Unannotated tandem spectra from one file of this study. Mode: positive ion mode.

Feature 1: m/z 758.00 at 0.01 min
tall [above 30% of base peak]: 588.1724
medium [10-30%]: 344.0864
short [below 10%]: 415.0787 641.0670 740.1135

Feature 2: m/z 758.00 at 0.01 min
tall [above 30% of base peak]: 588.0865
medium [10-30%]: 344.0822
short [below 10%]: 415.1611 641.0913 659.9816 740.1196

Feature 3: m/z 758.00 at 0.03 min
tall [above 30% of base peak]: 588.2637
medium [10-30%]: 344.0992
short [below 10%]: 415.0950 641.0960 740.1096

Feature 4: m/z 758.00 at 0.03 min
tall [above 30% of base peak]: 588.3443
medium [10-30%]: 344.1366
short [below 10%]: 415.1049 641.1850 740.1622

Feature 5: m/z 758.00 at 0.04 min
tall [above 30% of base peak]: 588.2379
medium [10-30%]: 344.0708
short [below 10%]: 415.1022 641.0597 740.0765

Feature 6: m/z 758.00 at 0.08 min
tall [above 30% of base peak]: 588.2723
medium [10-30%]: 344.1516
short [below 10%]: 415.1746 641.1724 740.1757

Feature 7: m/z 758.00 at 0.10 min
tall [above 30% of base peak]: 588.1587
medium [10-30%]: 344.0800
short [below 10%]: 415.0764 641.0544 740.0645

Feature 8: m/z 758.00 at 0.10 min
tall [above 30% of base peak]: 588.3199
medium [10-30%]: 344.1138
short [below 10%]: 641.1424 740.1752

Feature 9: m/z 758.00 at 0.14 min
tall [above 30% of base peak]: 588.3619
medium [10-30%]: 344.1141
short [below 10%]: 641.1279 740.1400

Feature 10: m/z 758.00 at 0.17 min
tall [above 30% of base peak]: 588.3168
medium [10-30%]: 344.1096
short [below 10%]: 415.0801 641.1151 740.0958

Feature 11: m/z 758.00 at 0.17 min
tall [above 30% of base peak]: 588.1738
medium [10-30%]: 344.0812
short [below 10%]: 415.0672 641.1140 660.0210 740.0990

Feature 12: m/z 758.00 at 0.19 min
tall [above 30% of base peak]: 588.1984
medium [10-30%]: 344.0870
short [below 10%]: 415.1050 641.0802 740.1241

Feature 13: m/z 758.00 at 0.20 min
tall [above 30% of base peak]: 588.2592
medium [10-30%]: 344.0877
short [below 10%]: 415.1198 641.1053 740.1058

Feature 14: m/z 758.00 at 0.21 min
tall [above 30% of base peak]: 588.2933
medium [10-30%]: 344.0764
short [below 10%]: 415.0995 641.1286 740.1003

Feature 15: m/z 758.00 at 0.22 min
tall [above 30% of base peak]: 588.0786
medium [10-30%]: 344.1057
short [below 10%]: 415.0744 641.0476 740.0797

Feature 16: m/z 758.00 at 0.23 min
tall [above 30% of base peak]: 588.2578
medium [10-30%]: 344.0953
short [below 10%]: 415.1606 641.0953 740.0818

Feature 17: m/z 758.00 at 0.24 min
tall [above 30% of base peak]: 588.2839
medium [10-30%]: 344.1258
short [below 10%]: 415.1399 641.1249 740.1088

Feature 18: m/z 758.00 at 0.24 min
tall [above 30% of base peak]: 588.1046
medium [10-30%]: 344.1155
short [below 10%]: 415.0910 426.0708 641.0922 660.0077 740.1128

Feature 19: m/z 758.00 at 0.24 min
tall [above 30% of base peak]: 588.3506
medium [10-30%]: 344.1102
short [below 10%]: 415.1476 641.1371 740.1691

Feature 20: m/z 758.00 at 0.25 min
tall [above 30% of base peak]: 588.1730
medium [10-30%]: 344.1399
short [below 10%]: 415.1208 641.1104 740.1022

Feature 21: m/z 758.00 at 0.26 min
tall [above 30% of base peak]: 588.1489
medium [10-30%]: 344.0484
short [below 10%]: 415.1497 641.0790 740.0691

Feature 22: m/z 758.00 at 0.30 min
tall [above 30% of base peak]: 588.2816
medium [10-30%]: 344.0928
short [below 10%]: 415.1106 641.1000 740.1251

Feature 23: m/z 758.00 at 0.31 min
tall [above 30% of base peak]: 588.3453
medium [10-30%]: 344.1395
short [below 10%]: 415.1243 641.1415 740.2009

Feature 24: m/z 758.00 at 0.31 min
tall [above 30% of base peak]: 588.3469
medium [10-30%]: 344.1382
short [below 10%]: 641.1217 740.1548

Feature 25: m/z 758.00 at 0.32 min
tall [above 30% of base peak]: 588.1094
medium [10-30%]: 344.1112
short [below 10%]: 227.1070 415.1002 641.0914 659.9840 740.0736

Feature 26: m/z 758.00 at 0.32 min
tall [above 30% of base peak]: 588.2747
medium [10-30%]: 344.1348
short [below 10%]: 415.1621 641.1661 660.0582 740.1794

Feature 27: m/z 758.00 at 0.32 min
tall [above 30% of base peak]: 588.2690
medium [10-30%]: 344.0881
short [below 10%]: 415.1006 641.1093 740.0858

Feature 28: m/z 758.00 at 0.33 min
tall [above 30% of base peak]: 588.1005
medium [10-30%]: 344.1106
short [below 10%]: 227.0202 415.1317 426.0781 641.1193 660.0616 740.1071

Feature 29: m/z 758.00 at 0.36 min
tall [above 30% of base peak]: 588.4108
medium [10-30%]: 344.1682
short [below 10%]: 415.2084 641.1682 740.2150

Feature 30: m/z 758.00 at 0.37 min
tall [above 30% of base peak]: 588.3630
medium [10-30%]: 344.1004
short [below 10%]: 641.1360 740.1556

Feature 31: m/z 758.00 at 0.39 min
tall [above 30% of base peak]: 588.2764
medium [10-30%]: 344.1266
short [below 10%]: 415.1630 641.1716 740.1815

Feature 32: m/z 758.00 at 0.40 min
tall [above 30% of base peak]: 588.2789
medium [10-30%]: 344.0964
short [below 10%]: 415.1013 641.1086 740.0928

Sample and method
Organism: Xenorhabdus nematophila
Mass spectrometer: LTQ Velos
Method: LTQ Velos LC-MS/MS
Study: desferrioxamine Xenorhabdus
